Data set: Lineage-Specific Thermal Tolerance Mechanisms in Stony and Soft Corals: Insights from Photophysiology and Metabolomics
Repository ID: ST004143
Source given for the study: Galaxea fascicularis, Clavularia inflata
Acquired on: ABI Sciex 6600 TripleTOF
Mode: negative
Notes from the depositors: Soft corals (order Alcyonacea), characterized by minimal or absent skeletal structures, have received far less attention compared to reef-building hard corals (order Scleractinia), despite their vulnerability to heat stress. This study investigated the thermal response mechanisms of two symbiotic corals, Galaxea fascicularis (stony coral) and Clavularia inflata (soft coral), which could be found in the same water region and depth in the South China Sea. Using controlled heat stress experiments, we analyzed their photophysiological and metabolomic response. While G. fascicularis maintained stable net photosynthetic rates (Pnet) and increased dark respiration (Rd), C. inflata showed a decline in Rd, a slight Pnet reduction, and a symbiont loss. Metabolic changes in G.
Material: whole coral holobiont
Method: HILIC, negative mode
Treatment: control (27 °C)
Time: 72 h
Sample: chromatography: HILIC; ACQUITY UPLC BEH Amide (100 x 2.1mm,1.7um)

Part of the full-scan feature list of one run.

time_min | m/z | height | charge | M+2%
1.84 | 545.289 | 8.6e3 | - | -
1.84 | 273.071 | 7.9e3 | - | -
1.84 | 768.591 | 6.6e3 | 1 | -
1.84 | 486.272 | 2.6e3 | - | -
1.84 | 160.040 | 1.6e3 | - | -
1.85 | 849.460 | 1.4e4 | 1 | -
1.85 | 894.596 | 1.3e4 | 1 | -
1.85 | 256.084 | 1.2e4 | - | -
1.85 | 880.622 | 9.3e3 | - | -
1.85 | 792.551 | 7.8e3 | - | -
1.85 | 913.577 | 5.9e3 | - | -
1.85 | 397.183 | 5.4e3 | - | -
1.85 | 300.073 | 5.3e3 | - | -
1.85 | 940.608 | 3.8e3 | 1 | -
1.85 | 1003.554 | 3.5e3 | - | -
1.85 | 527.245 | 3.4e3 | - | -
1.85 | 184.045 | 3.2e3 | - | -
1.85 | 264.071 | 2.5e3 | - | -
1.86 | 896.612 | 2.5e4 | 1 | 90
1.86 | 840.589 | 2.0e4 | - | -
1.86 | 817.570 | 1.5e4 | - | -
1.86 | 814.585 | 1.4e4 | 1 | -
1.86 | 725.523 | 1.3e4 | - | -
1.86 | 521.283 | 1.2e4 | 1 | -
1.86 | 776.546 | 1.0e4 | - | -
1.86 | 908.568 | 9.8e3 | - | -
1.86 | 781.589 | 8.3e3 | - | -
1.86 | 793.547 | 6.5e3 | - | -
1.86 | 884.625 | 5.3e3 | - | -
1.86 | 212.058 | 4.6e3 | - | -
1.86 | 321.168 | 4.1e3 | - | -
1.86 | 711.189 | 2.3e3 | - | -
1.86 | 884.508 | 2.2e3 | - | -
1.86 | 835.581 | 2.1e3 | - | -
1.87 | 152.037 | 1.3e4 | - | -
1.87 | 936.582 | 5.1e3 | - | -
1.87 | 709.510 | 3.7e3 | - | -
1.87 | 1102.791 | 2.4e3 | - | -
1.88 | 762.522 | 2.4e4 | 1 | 60
1.88 | 138.022 | 2.4e4 | - | -
1.88 | 365.194 | 1.8e4 | - | -
1.88 | 317.209 | 7.0e3 | - | -
1.88 | 273.221 | 3.9e3 | - | -
1.90 | 786.565 | 2.7e4 | 1 | -
1.90 | 897.609 | 1.1e4 | - | -
1.91 | 900.608 | 5.2e3 | - | -
1.91 | 940.587 | 4.7e3 | - | -
1.91 | 245.031 | 4.6e3 | - | -
1.91 | 377.153 | 2.6e3 | - | -
1.91 | 922.592 | 2.4e3 | - | -
1.91 | 223.132 | 2.3e3 | - | -
1.92 | 812.562 | 3.2e4 | 1 | -
1.92 | 866.579 | 3.1e4 | 1 | -
1.92 | 753.555 | 2.0e4 | - | -
1.92 | 366.193 | 2.0e4 | - | -
1.92 | 810.563 | 1.4e4 | - | -
1.92 | 811.559 | 1.4e4 | - | -
1.92 | 772.548 | 1.3e4 | 1 | 46
1.92 | 766.553 | 1.2e4 | 1 | -
1.92 | 910.570 | 1.1e4 | - | -
1.92 | 861.585 | 1.1e4 | - | -
1.92 | 681.480 | 8.3e3 | 1 | -
1.92 | 912.582 | 7.4e3 | - | -
1.92 | 862.572 | 7.3e3 | 1 | -
1.92 | 707.495 | 6.1e3 | 1 | -
1.92 | 970.555 | 5.4e3 | - | -
1.92 | 938.576 | 5.1e3 | - | -
1.92 | 474.257 | 5.1e3 | - | -
1.92 | 248.016 | 5.0e3 | - | -
1.92 | 677.361 | 4.7e3 | 1 | -
1.92 | 267.064 | 4.4e3 | - | -
1.92 | 730.459 | 4.1e3 | - | -
1.92 | 902.590 | 4.1e3 | 1 | -
1.92 | 822.558 | 3.7e3 | 1 | -
1.92 | 344.087 | 3.6e3 | - | -
1.92 | 167.079 | 3.5e3 | - | -
1.92 | 1037.555 | 3.4e3 | - | -
1.92 | 373.069 | 3.0e3 | - | -
1.92 | 256.046 | 2.8e3 | - | -
1.92 | 137.060 | 2.6e3 | - | -
1.92 | 500.272 | 2.5e3 | - | -
1.92 | 735.519 | 2.4e3 | - | -
1.92 | 411.235 | 2.4e3 | - | -
1.92 | 295.029 | 2.4e3 | - | -
1.92 | 395.167 | 2.4e3 | - | -
1.92 | 183.102 | 2.1e3 | - | -
1.92 | 636.413 | 1.8e3 | - | -
1.92 | 174.042 | 1.7e3 | - | -
1.92 | 397.131 | 1.7e3 | - | -
1.93 | 840.569 | 3.2e4 | 1 | -
1.93 | 775.527 | 2.4e4 | 1 | -
1.93 | 838.558 | 2.3e4 | 1 | -
1.93 | 816.547 | 2.1e4 | - | -
1.93 | 476.273 | 1.3e4 | 1 | -
1.93 | 809.571 | 6.6e3 | - | -
1.93 | 797.549 | 5.6e3 | - | -
1.93 | 796.544 | 5.5e3 | - | -
1.93 | 808.577 | 5.2e3 | - | -
1.93 | 740.498 | 4.4e3 | 1 | -
1.93 | 795.570 | 4.1e3 | - | -
1.93 | 807.562 | 3.6e3 | - | -
1.93 | 679.465 | 3.4e3 | - | -
1.93 | 890.580 | 2.6e3 | - | -
1.93 | 760.508 | 2.5e3 | - | -
1.93 | 705.480 | 2.4e3 | - | -
1.93 | 339.119 | 2.3e3 | - | -
1.93 | 220.145 | 1.7e3 | - | -
1.93 | 185.154 | 1.7e3 | - | -
1.94 | 801.544 | 1.3e4 | - | -
1.94 | 485.234 | 6.3e3 | 1 | -
1.95 | 465.313 | 2.3e4 | - | -
1.95 | 955.534 | 2.1e4 | - | -
1.95 | 462.294 | 1.9e4 | 1 | -
1.95 | 860.600 | 1.5e4 | - | -
1.95 | 843.572 | 1.3e4 | - | -
1.95 | 185.044 | 6.8e3 | - | -
1.95 | 155.070 | 5.0e3 | - | -
1.95 | 886.595 | 4.7e3 | - | -
1.95 | 784.554 | 4.4e3 | - | -
1.95 | 887.582 | 3.5e3 | 1 | -
1.95 | 710.516 | 3.1e3 | - | -
1.95 | 1047.567 | 2.6e3 | - | -
1.95 | 1000.557 | 2.4e3 | - | -
1.95 | 674.339 | 2.2e3 | - | -
1.95 | 734.507 | 2.2e3 | - | -
1.95 | 364.113 | 1.9e3 | - | -
1.95 | 1040.555 | 1.7e3 | - | -
1.96 | 994.531 | 2.7e4 | - | -
1.96 | 842.579 | 2.4e4 | - | -
1.96 | 832.583 | 1.8e4 | 1 | 36
1.96 | 909.552 | 1.2e4 | - | -
1.96 | 996.541 | 1.1e4 | - | -
1.96 | 934.553 | 9.7e3 | - | -
1.96 | 267.123 | 8.6e3 | - | -
1.96 | 846.590 | 8.5e3 | - | -
1.96 | 323.017 | 6.2e3 | - | -
1.96 | 806.568 | 5.9e3 | - | -
1.96 | 819.571 | 5.8e3 | - | -
1.96 | 242.174 | 4.6e3 | - | -
1.96 | 617.352 | 3.9e3 | - | -
1.96 | 943.542 | 3.4e3 | - | -
1.96 | 1004.557 | 3.3e3 | - | -
1.96 | 978.547 | 2.4e3 | - | -
1.96 | 197.019 | 1.9e3 | - | -
1.96 | 119.016 | 1.9e3 | - | -
1.96 | 356.150 | 1.7e3 | - | -
1.97 | 457.287 | 1.7e3 | - | -
1.98 | 619.367 | 1.8e4 | - | -
1.98 | 798.556 | 1.7e4 | 1 | -
1.99 | 929.519 | 1.2e4 | 1 | -
1.99 | 483.267 | 9.2e3 | 1 | -
1.99 | 968.515 | 8.4e3 | - | -
1.99 | 739.424 | 7.6e3 | - | -
1.99 | 190.034 | 6.8e3 | - | -
1.99 | 794.546 | 5.7e3 | - | -
1.99 | 206.989 | 5.1e3 | - | -
1.99 | 466.316 | 4.4e3 | - | -
1.99 | 847.580 | 4.2e3 | - | -
1.99 | 467.408 | 2.4e3 | - | -
1.99 | 692.193 | 1.7e3 | - | -
2.01 | 816.564 | 3.0e4 | - | -
2.01 | 804.596 | 2.4e4 | 1 | -
2.01 | 818.580 | 2.2e4 | 1 | 29
2.01 | 772.507 | 9.4e3 | - | -
2.01 | 94.980 | 8.2e3 | - | -
2.01 | 911.560 | 5.9e3 | - | -
2.01 | 807.576 | 4.3e3 | - | -
2.01 | 977.546 | 3.2e3 | - | -
2.01 | 1132.568 | 3.0e3 | 1 | -
2.01 | 975.558 | 2.7e3 | - | -
2.01 | 317.075 | 1.9e3 | - | -
2.01 | 144.040 | 1.9e3 | - | -
2.02 | 87.008 | 1.3e4 | - | -
2.02 | 76.970 | 1.2e4 | - | -
2.02 | 343.221 | 5.1e3 | - | -
2.02 | 656.335 | 2.9e3 | - | -
2.02 | 267.067 | 2.8e3 | - | -
2.03 | 668.201 | 2.4e4 | - | -
2.03 | 129.018 | 1.4e4 | - | -
2.03 | 803.588 | 1.1e4 | - | -
2.03 | 255.043 | 9.5e3 | - | -
2.03 | 237.032 | 8.1e3 | - | -
2.03 | 226.012 | 5.4e3 | - | -
2.03 | 972.543 | 5.1e3 | 1 | 46
2.03 | 766.536 | 3.7e3 | - | -
2.03 | 793.386 | 3.5e3 | - | -
2.03 | 279.063 | 3.4e3 | - | -
2.03 | 158.993 | 3.0e3 | - | -
2.03 | 829.361 | 3.0e3 | - | -
2.03 | 155.042 | 3.0e3 | - | -
2.03 | 908.545 | 2.8e3 | - | -
2.03 | 1128.551 | 2.7e3 | - | -
2.03 | 261.023 | 2.6e3 | - | -
2.03 | 167.081 | 2.5e3 | - | -
2.03 | 213.006 | 2.5e3 | - | -
2.03 | 1102.538 | 2.5e3 | - | -
2.03 | 784.537 | 2.3e3 | - | -
2.03 | 276.033 | 2.3e3 | - | -
2.03 | 979.546 | 2.3e3 | - | -
2.03 | 350.056 | 2.2e3 | - | -
2.03 | 297.144 | 2.2e3 | - | -
2.03 | 509.452 | 2.1e3 | - | -
2.03 | 137.024 | 1.7e3 | - | -
2.04 | 591.336 | 1.6e4 | 1 | -
2.04 | 969.536 | 1.5e4 | 1 | -
2.04 | 191.019 | 1.4e4 | - | -
2.04 | 1104.546 | 9.2e3 | 1 | 49
2.04 | 1130.562 | 8.6e3 | 1 | -
2.04 | 527.206 | 8.6e3 | 1 | -
2.04 | 989.541 | 7.4e3 | 1 | -
2.04 | 999.564 | 6.6e3 | - | -
2.04 | 670.198 | 6.4e3 | - | -
2.04 | 793.534 | 5.8e3 | - | -
2.04 | 428.055 | 5.1e3 | - | -
2.04 | 358.166 | 4.9e3 | - | -
2.04 | 945.528 | 4.8e3 | - | -
2.04 | 777.572 | 4.8e3 | - | -
2.04 | 302.032 | 4.6e3 | - | -
2.04 | 316.047 | 4.2e3 | - | -
2.04 | 780.191 | 3.8e3 | - | -
2.04 | 258.025 | 3.5e3 | - | -
2.04 | 830.508 | 3.2e3 | - | -
2.04 | 912.564 | 3.2e3 | - | -
2.04 | 1001.574 | 3.1e3 | - | -
2.04 | 648.454 | 3.0e3 | - | -
2.04 | 142.998 | 2.8e3 | - | -
2.04 | 208.985 | 2.8e3 | - | -
2.04 | 192.027 | 2.5e3 | - | -
2.04 | 368.277 | 2.4e3 | - | -
2.04 | 159.987 | 2.4e3 | - | -
2.04 | 598.259 | 2.3e3 | - | -
2.04 | 656.576 | 2.0e3 | - | -
2.04 | 199.035 | 2.0e3 | - | -
2.04 | 903.545 | 2.0e3 | - | -
2.04 | 275.048 | 1.9e3 | - | -
2.04 | 111.009 | 1.9e3 | - | -
2.04 | 321.020 | 1.8e3 | - | -
2.05 | 254.012 | 9.2e3 | - | -
2.05 | 228.993 | 4.5e3 | - | -
2.05 | 1003.569 | 3.7e3 | - | -
2.05 | 287.071 | 2.7e3 | - | -
2.05 | 508.229 | 2.2e3 | - | -
2.05 | 289.027 | 2.1e3 | - | -
2.05 | 703.169 | 1.7e3 | - | -
2.06 | 492.305 | 2.8e4 | 1 | 7
2.06 | 226.995 | 1.2e4 | - | -
2.06 | 260.022 | 8.4e3 | - | -
2.06 | 332.042 | 2.0e3 | - | -
2.06 | 128.035 | 1.8e3 | - | -
2.06 | 148.061 | 1.8e3 | - | -
2.06 | 123.901 | 1.7e3 | - | -
2.07 | 79.957 | 1.5e4 | - | -
2.07 | 175.023 | 1.4e4 | - | -
2.07 | 518.031 | 1.0e4 | 1 | -
2.07 | 685.485 | 9.4e3 | 1 | -
2.07 | 744.475 | 8.9e3 | 1 | -
2.07 | 490.289 | 7.9e3 | 1 | -
2.07 | 971.538 | 7.8e3 | - | -
2.07 | 691.045 | 7.0e3 | 1 | -
2.07 | 774.524 | 5.2e3 | - | -
2.07 | 141.016 | 5.1e3 | - | -
2.07 | 609.181 | 3.4e3 | - | -
2.07 | 438.158 | 3.4e3 | - | -
2.07 | 905.525 | 2.5e3 | - | -
2.07 | 228.004 | 2.5e3 | - | -
2.07 | 781.194 | 2.5e3 | - | -
2.07 | 335.039 | 2.3e3 | - | -
2.07 | 209.980 | 2.1e3 | - | -
2.07 | 601.258 | 2.1e3 | - | -
2.07 | 257.023 | 2.0e3 | - | -
2.07 | 554.008 | 2.0e3 | - | -
2.07 | 188.002 | 1.9e3 | - | -
2.07 | 953.205 | 1.8e3 | - | -
2.07 | 211.999 | 1.8e3 | - | -
2.07 | 798.202 | 1.7e3 | - | -
2.07 | 399.043 | 1.6e3 | - | -
2.08 | 637.322 | 1.5e4 | 1 | 12
2.08 | 232.027 | 1.5e4 | - | -
2.08 | 235.002 | 1.3e4 | - | -
2.08 | 162.022 | 9.8e3 | - | -
2.08 | 840.212 | 6.1e3 | 1 | -
2.08 | 622.369 | 5.9e3 | - | -
2.08 | 348.033 | 5.4e3 | - | -
2.08 | 207.982 | 5.3e3 | - | -
2.08 | 363.031 | 5.1e3 | - | -
2.08 | 635.307 | 4.4e3 | - | -
2.08 | 236.003 | 4.3e3 | - | -
2.08 | 623.352 | 3.9e3 | - | -
2.08 | 540.013 | 3.7e3 | - | -
2.08 | 385.010 | 3.5e3 | - | -
2.08 | 190.017 | 3.3e3 | - | -
2.08 | 364.033 | 3.0e3 | - | -
2.08 | 339.117 | 2.9e3 | - | -
2.08 | 754.041 | 2.5e3 | - | -
2.08 | 578.053 | 2.1e3 | - | -
2.08 | 733.369 | 2.1e3 | - | -
2.08 | 338.067 | 2.1e3 | - | -
2.08 | 446.100 | 1.9e3 | - | -
2.08 | 156.983 | 1.7e3 | - | -
2.08 | 400.049 | 1.6e3 | - | -
2.10 | 233.023 | 7.8e3 | 1 | -
2.10 | 961.564 | 1.9e3 | - | -
2.12 | 728.293 | 1.8e4 | 1 | 18
2.12 | 895.519 | 1.0e4 | 1 | 30
2.12 | 609.291 | 5.9e3 | - | -
2.12 | 815.531 | 4.5e3 | - | -
2.12 | 970.565 | 3.9e3 | - | -
2.12 | 236.992 | 3.9e3 | - | -
2.12 | 1000.556 | 3.5e3 | - | -
2.12 | 1005.570 | 3.3e3 | - | -
2.12 | 546.337 | 3.0e3 | - | -
2.12 | 437.072 | 2.9e3 | - | -
2.12 | 228.007 | 2.6e3 | - | -
2.12 | 842.215 | 2.6e3 | - | -
2.12 | 279.120 | 1.9e3 | - | -
2.13 | 923.552 | 1.4e4 | 1 | 41
2.13 | 669.201 | 1.4e4 | - | -
2.13 | 833.568 | 1.1e4 | - | -
2.13 | 271.176 | 7.9e3 | - | -
2.13 | 577.301 | 7.5e3 | 1 | -
2.13 | 309.132 | 6.8e3 | - | -
2.13 | 862.599 | 4.4e3 | - | -
2.13 | 307.152 | 3.7e3 | - | -
2.13 | 1000.578 | 3.4e3 | - | -
2.13 | 1009.586 | 3.0e3 | - | -
2.13 | 253.092 | 3.0e3 | - | -
2.13 | 848.561 | 2.6e3 | - | -
2.13 | 596.325 | 2.2e3 | - | -
2.13 | 1086.577 | 2.1e3 | - | -
2.13 | 703.163 | 1.6e3 | - | -
2.14 | 148.006 | 1.4e4 | - | -
2.14 | 627.278 | 4.9e3 | 1 | -
2.14 | 575.283 | 1.8e3 | - | -
2.14 | 626.341 | 1.6e3 | - | -
2.15 | 607.178 | 1.2e4 | 1 | -
2.15 | 692.195 | 2.3e3 | - | -
2.16 | 791.561 | 2.1e4 | 1 | -
2.16 | 377.230 | 1.2e4 | 1 | -
2.16 | 789.545 | 7.5e3 | - | -
2.16 | 478.284 | 3.1e3 | - | -
2.16 | 964.675 | 2.6e3 | - | -
2.16 | 836.529 | 2.3e3 | - | -
2.16 | 682.292 | 2.2e3 | - | -
2.17 | 1043.535 | 3.2e4 | 1 | -
2.17 | 390.152 | 1.0e4 | 1 | -
2.17 | 834.575 | 6.5e3 | - | -
2.17 | 983.565 | 6.2e3 | 1 | -
2.17 | 273.055 | 2.9e3 | - | -
2.17 | 637.283 | 2.2e3 | - | -
2.17 | 251.101 | 1.7e3 | - | -
2.18 | 763.531 | 2.1e4 | - | -
2.18 | 797.296 | 2.6e3 | - | -
2.18 | 268.085 | 2.4e3 | - | -
2.18 | 835.514 | 2.3e3 | - | -
2.18 | 119.050 | 2.0e3 | - | -
2.18 | 606.271 | 1.7e3 | - | -
2.19 | 706.281 | 9.7e3 | 1 | -
2.19 | 147.044 | 8.2e3 | - | -
2.19 | 810.563 | 3.2e3 | - | -
2.19 | 761.513 | 2.7e3 | - | -
2.19 | 352.219 | 2.3e3 | - | -
2.19 | 808.496 | 1.9e3 | - | -
2.20 | 577.240 | 2.5e4 | 1 | 18
2.20 | 955.536 | 2.4e4 | 1 | -
2.20 | 1015.554 | 1.5e4 | 1 | -
2.20 | 543.275 | 6.5e3 | 1 | -
2.20 | 709.280 | 6.4e3 | 1 | -
2.20 | 277.106 | 5.9e3 | - | -
2.20 | 699.352 | 5.7e3 | - | -
2.20 | 870.574 | 4.7e3 | - | -
2.20 | 354.234 | 4.7e3 | - | -
2.20 | 973.548 | 1.7e3 | - | -
2.20 | 174.043 | 1.7e3 | - | -
2.20 | 185.153 | 1.7e3 | - | -
2.21 | 1020.550 | 3.0e4 | 1 | 26
2.21 | 912.525 | 5.0e3 | - | -
2.21 | 908.559 | 3.7e3 | - | -
2.21 | 1004.555 | 3.7e3 | - | -
2.21 | 863.549 | 3.2e3 | - | -
2.21 | 239.064 | 3.2e3 | - | -
2.21 | 1003.555 | 3.2e3 | - | -
2.21 | 917.582 | 2.9e3 | - | -
2.21 | 554.273 | 2.7e3 | - | -
2.21 | 910.634 | 2.4e3 | - | -
2.21 | 820.563 | 2.2e3 | - | -
2.21 | 654.281 | 2.1e3 | - | -
2.23 | 934.571 | 1.2e4 | 1 | -
2.23 | 968.709 | 1.0e4 | 1 | 31
2.23 | 265.110 | 7.8e3 | - | -
2.23 | 968.592 | 3.7e3 | - | -
2.23 | 920.629 | 2.5e3 | - | -
2.23 | 971.692 | 2.0e3 | - | -
2.23 | 664.448 | 2.0e3 | - | -
2.23 | 807.488 | 1.9e3 | - | -
2.24 | 997.546 | 2.6e4 | 1 | 23
2.24 | 353.230 | 2.1e4 | - | -
2.24 | 638.360 | 5.4e3 | - | -
2.24 | 482.255 | 4.2e3 | - | -
2.24 | 801.536 | 4.2e3 | - | -
2.24 | 784.546 | 2.5e3 | - | -
